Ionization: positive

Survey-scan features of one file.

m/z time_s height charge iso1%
217.859 531 3.0e0 - -
139.984 533 1.8e1 - -
101.506 533 4.1e0 - -
114.969 533 1.3e1 - -
144.955 534 4.1e0 - -
258.890 534 1.4e1 - -
154.997 535 2.7e1 - -
113.011 535 1.0e1 - -
100.015 535 7.1e0 - -
213.880 535 3.0e0 - -
182.984 535 2.2e1 - -
117.933 535 8.1e0 - -
131.964 536 6.1e0 - -
126.955 536 4.4e0 - -
139.992 536 2.6e1 - -
129.948 536 4.1e0 - -
337.280 537 5.9e0 - -
100.956 537 5.1e0 - -
110.019 537 3.2e1 - -
149.951 537 6.1e0 - -
178.986 537 4.1e0 - -
101.072 538 7.1e0 - -
201.014 538 7.1e0 - -
114.018 538 4.1e0 - -
355.136 538 4.1e0 - -
115.963 539 1.9e1 - -
434.259 539 4.1e0 - -
281.100 539 1.4e1 - -
260.892 539 3.0e0 - -
184.981 540 1.6e1 - -
100.019 540 4.1e0 - -
404.210 540 3.7e1 - -
267.127 540 2.8e1 - -
419.222 541 2.2e1 - -
102.085 541 9.1e0 - -
147.968 541 7.1e0 - -
106.070 541 6.1e0 - -
417.239 541 8.1e0 - -
130.010 542 1.0e1 - -
303.884 542 9.5e0 - -
102.010 542 4.2e0 - -
159.969 542 1.7e1 - -
476.243 543 4.1e0 - -
102.128 543 3.8e0 - -
100.508 543 2.4e1 - -
434.242 543 5.1e0 - -
159.963 544 1.5e1 - -
112.955 544 1.4e1 - -
126.959 544 6.1e0 - -
182.185 544 4.1e0 - -
139.017 544 2.0e0 - -
486.099 545 2.5e1 - -
410.173 545 1.5e1 - -
288.278 545 9.7e0 - -
221.048 545 9.1e0 - -
171.994 546 1.6e1 - -
102.132 546 3.0e0 - -
154.993 547 2.9e1 - -
112.959 547 1.7e1 - -
370.834 547 3.0e0 - -
153.978 547 1.4e1 - -
113.015 548 1.0e1 - -
165.991 548 8.1e0 - -
102.090 548 7.1e0 - -
145.949 549 1.5e1 - -
489.095 549 8.1e0 - -
102.017 549 6.1e0 - -
187.960 549 5.8e0 - -
427.137 549 4.1e0 - -
419.229 549 2.8e1 - -
467.239 549 1.7e1 - -
143.958 549 1.3e1 - -
114.015 549 3.0e0 - -
475.261 550 1.3e1 - -
281.111 550 1.1e1 - -
130.010 550 9.1e0 - -
434.230 550 4.1e0 - -
102.093 551 8.1e0 - -
147.062 551 3.0e0 - -
154.990 551 2.3e1 - -
111.521 551 1.8e1 - -
125.964 551 6.1e0 - -
101.509 551 5.1e0 - -
100.510 552 1.9e1 - -
163.995 552 6.1e0 - -
405.236 552 5.1e0 - -
474.246 554 3.1e1 - -
158.003 554 1.5e1 - -
410.170 554 1.5e1 - -
304.897 554 5.1e0 - -
400.203 554 4.1e0 - -
241.891 554 2.2e1 - -
366.029 555 7.1e0 - -
434.253 555 4.1e0 - -
389.186 555 2.1e1 - -
404.207 555 1.8e1 - -
111.984 556 2.5e1 - -
474.254 556 3.1e1 - -
112.513 556 9.1e0 - -
102.089 556 7.8e0 - -
110.520 556 5.1e0 - -
146.985 556 3.0e0 - -
121.068 557 2.6e1 - -
117.962 558 1.3e1 - -
475.250 558 1.1e1 - -
153.982 559 1.0e1 - -
112.520 559 8.1e0 - -
102.029 559 8.1e0 - -
126.955 560 7.1e0 - -
112.964 560 1.6e1 - -
262.857 561 5.1e0 - -
102.008 561 4.1e0 - -
100.509 561 2.6e1 - -
102.129 561 3.0e0 - -
129.954 562 5.1e0 - -
131.968 562 5.1e0 - -
169.979 563 2.0e1 - -
111.518 563 1.4e1 - -
113.016 563 1.1e1 - -
418.239 563 5.1e0 - -
153.011 564 4.1e0 - -
109.029 564 3.0e0 - -
241.883 565 2.1e1 1 24
1287.144 565 2.0e0 - -
139.986 565 1.7e1 - -
303.884 566 1.1e1 - -
204.968 566 6.1e0 - -
171.990 566 1.8e1 - -
111.523 567 1.5e1 - -
286.874 567 3.0e0 - -
184.983 568 1.9e1 - -
127.963 568 5.1e0 - -
236.926 568 5.1e0 - -
153.983 568 1.0e1 - -
182.977 569 2.2e1 - -
147.968 569 9.1e0 - -
136.463 569 2.0e0 - -
139.986 570 2.5e1 - -
110.517 570 4.1e0 - -
111.987 571 2.1e1 - -
154.993 571 1.8e1 - -
113.011 571 1.0e1 - -
140.995 572 1.1e1 - -
109.022 572 5.8e0 - -
124.961 572 5.1e0 - -
127.970 572 3.0e0 - -
158.001 573 1.4e1 - -
169.978 574 1.4e1 - -
114.973 574 1.2e1 - -
112.518 574 1.2e1 - -
111.518 574 2.0e1 - -
100.007 574 7.1e0 - -
160.959 574 3.0e0 - -
143.039 574 3.0e0 - -
143.961 575 1.8e1 - -
101.075 575 9.1e0 - -
116.974 575 3.0e0 - -
145.927 575 8.5e0 - -
241.887 576 2.6e1 - -
184.986 576 1.9e1 - -
171.993 576 1.4e1 - -
110.519 576 8.1e0 - -
146.980 576 6.1e0 - -
101.508 576 5.1e0 - -
148.972 576 4.1e0 - -
151.968 576 3.0e0 - -
113.019 577 9.3e0 - -
303.884 577 9.1e0 - -
130.013 578 6.1e0 - -
154.992 578 2.8e1 - -
114.969 578 1.4e1 - -
127.963 578 6.1e0 - -
140.963 578 6.1e0 - -
258.890 579 1.4e1 - -
182.977 579 1.8e1 - -
101.009 579 7.1e0 - -
139.988 580 2.9e1 - -
110.522 580 6.1e0 - -
304.876 580 5.1e0 - -
293.223 580 4.6e0 - -
188.962 580 3.0e0 - -
153.004 581 3.6e0 - -
154.996 581 2.3e1 - -
111.522 581 2.2e1 - -
100.011 581 7.1e0 - -
149.030 581 5.1e0 - -
143.039 582 6.1e0 - -
102.093 582 6.1e0 - -
208.941 583 7.1e0 - -
241.889 583 2.6e1 - -
112.959 583 1.4e1 - -
110.515 583 6.1e0 - -
101.505 583 5.1e0 - -
102.134 583 4.1e0 - -
244.892 584 3.0e0 - -
242.890 585 4.1e0 - -
321.912 585 3.0e0 - -
100.506 585 2.3e1 - -
111.525 585 1.9e1 - -
140.961 585 1.2e1 - -
137.993 586 6.1e0 - -
184.079 586 4.1e0 - -
183.992 586 3.0e0 - -
115.965 587 1.8e1 - -
183.080 587 1.5e1 - -
111.955 587 4.6e0 - -
183.996 587 4.1e0 - -
293.218 587 4.1e0 - -
113.015 588 1.2e1 - -
130.007 588 1.0e1 - -
287.887 588 4.1e0 - -
159.965 588 1.6e1 - -
153.989 588 9.1e0 - -
111.983 589 2.6e1 - -
139.992 589 2.5e1 - -
147.971 589 6.2e0 - -
143.034 589 5.1e0 - -
156.970 590 1.2e1 - -
142.967 590 5.1e0 - -
241.886 591 2.6e1 - -
163.988 591 5.1e0 - -
182.983 592 1.8e1 - -
158.003 592 1.3e1 - -
153.985 592 8.5e0 - -
165.987 593 9.1e0 - -
102.096 594 5.1e0 - -
101.506 594 4.1e0 - -
149.948 595 5.1e0 - -
275.895 595 6.1e0 - -
101.515 596 2.0e0 - -
101.073 596 9.8e0 - -
117.935 597 4.1e0 - -
446.262 597 7.1e0 - -
143.959 598 2.5e1 - -
169.983 598 1.6e1 - -
113.014 598 1.2e1 - -
101.013 598 4.1e0 - -
114.020 599 4.1e0 - -
182.187 599 4.1e0 - -
318.293 599 3.0e0 - -
204.148 599 2.0e0 - -
137.967 599 6.5e0 - -
114.969 600 1.1e1 - -
139.989 600 3.7e1 - -
112.520 600 1.0e1 - -
110.517 601 6.1e0 - -
182.981 602 1.8e1 - -
149.954 602 6.2e0 - -
115.966 602 2.3e1 - -
131.936 602 3.0e0 - -
102.093 603 6.1e0 - -
111.981 604 2.1e1 - -
130.006 604 9.1e0 - -
199.183 604 4.1e0 - -
143.966 605 1.9e1 - -
415.206 605 1.6e1 - -
110.522 605 7.1e0 - -
102.098 605 4.1e0 - -
113.017 606 1.4e1 - -
135.119 606 5.1e0 - -
116.972 606 4.1e0 - -
111.521 607 2.7e1 - -
143.958 607 2.0e1 - -
111.111 607 7.1e0 - -
213.887 607 4.1e0 - -
366.390 608 5.1e0 - -
176.972 608 4.1e0 - -
453.809 608 3.0e0 - -
184.987 608 2.2e1 - -
102.030 608 6.1e0 - -
110.520 609 1.0e1 - -
415.212 609 9.1e0 - -
199.988 609 7.1e0 - -
127.962 609 4.1e0 - -
109.522 609 3.0e0 - -
699.350 610 1.5e1 - -
695.425 610 1.1e1 - -
182.200 610 5.1e0 - -
107.081 610 4.1e0 - -
109.522 610 3.0e0 - -
387.190 610 3.0e0 - -
130.005 611 8.1e0 - -
126.958 611 6.1e0 - -
102.123 611 5.3e0 - -
146.994 611 3.0e0 - -
156.983 611 1.6e1 - -
117.939 611 6.1e0 - -
571.228 611 4.1e0 - -
217.856 611 2.0e0 - -
112.518 612 1.1e1 - -
191.178 612 7.1e0 - -
115.964 612 2.4e1 - -
367.141 612 1.3e1 - -
143.961 613 2.0e1 - -
337.240 613 1.9e1 - -
346.300 613 1.7e1 - -
101.070 613 6.1e0 - -
102.092 613 6.1e0 - -
101.972 613 2.0e0 - -
130.970 614 3.7e1 - -
135.114 614 1.1e1 - -
236.952 614 7.1e0 - -
101.507 614 7.1e0 - -
119.962 614 3.0e0 - -
140.992 614 1.4e1 - -
113.019 614 1.2e1 - -
149.953 614 9.7e0 - -
284.914 614 9.1e0 - -
142.962 614 8.2e0 - -
139.987 615 2.7e1 - -
126.961 615 8.1e0 - -
108.961 615 3.0e0 - -
153.023 615 3.0e0 - -
100.013 615 7.1e0 - -
102.035 615 7.1e0 - -
350.252 615 4.1e0 - -
115.964 616 2.4e1 - -
335.251 617 7.1e0 - -
138.985 618 7.3e0 - -
253.907 618 3.0e0 - -
476.280 618 2.7e1 - -
169.978 618 1.4e1 - -
171.995 619 1.0e1 - -
275.891 619 4.6e0 - -
155.983 619 3.0e0 - -
158.008 619 1.7e1 - -
182.972 619 1.6e1 - -
381.274 621 4.1e0 - -
102.508 621 3.0e0 - -
241.883 621 2.2e1 - -
112.961 622 1.5e1 - -
102.092 622 6.9e0 - -
140.958 623 8.3e0 - -
733.290 623 3.0e0 - -
111.986 623 1.4e1 - -
187.949 623 3.0e0 - -
103.955 624 3.0e0 - -
346.296 625 1.0e1 - -
242.892 625 8.1e0 - -
199.983 625 6.1e0 - -
102.011 625 3.0e0 - -
110.513 625 3.0e0 - -
156.961 625 8.1e0 - -
369.144 625 5.1e0 - -
699.350 626 3.5e1 - -
112.517 626 1.5e1 - -
702.354 626 4.1e0 - -
412.215 626 3.0e0 - -
270.880 626 2.0e0 - -
140.998 626 1.0e1 - -
102.127 626 9.1e0 - -
100.960 626 2.0e0 - -
880.201 627 2.0e0 - -
354.279 627 3.4e1 - -
335.264 627 2.1e1 - -
498.306 627 5.5e0 - -
242.895 627 5.1e0 - -
101.077 628 8.1e0 - -
488.145 628 2.0e0 - -
367.144 628 2.8e1 - -
731.282 628 2.4e1 - -
143.965 628 2.2e1 - -
113.016 628 1.8e1 - -
521.317 628 7.1e0 - -
117.959 629 1.1e1 - -
101.507 629 4.6e0 - -
167.989 629 7.1e0 - -
335.256 630 2.3e1 - -
145.929 630 1.2e1 - -
137.996 630 3.0e0 - -
111.519 630 2.2e1 - -
498.291 630 4.1e0 - -
184.984 631 3.1e1 - -
477.294 631 2.3e1 - -
102.030 632 7.1e0 - -
110.975 632 4.1e0 - -
109.516 632 4.1e0 - -
116.973 632 3.0e0 - -
181.989 632 3.0e0 - -
182.976 632 2.0e1 - -
660.381 633 6.1e0 - -
115.107 633 2.0e0 - -
184.990 633 2.5e1 - -
115.967 633 2.3e1 - -
159.965 634 1.4e1 - -
145.924 634 6.1e0 - -
102.090 634 4.1e0 - -
100.958 634 2.0e0 - -
704.249 634 3.0e0 - -
111.770 634 2.0e0 - -
140.988 635 1.2e1 - -
335.269 635 1.6e1 - -
158.007 635 1.3e1 - -
142.987 635 1.2e1 - -
101.072 635 9.1e0 - -
275.214 635 4.1e0 - -
223.995 636 9.3e0 - -
187.985 636 7.1e0 - -
102.036 637 4.1e0 - -
178.998 637 5.1e0 - -
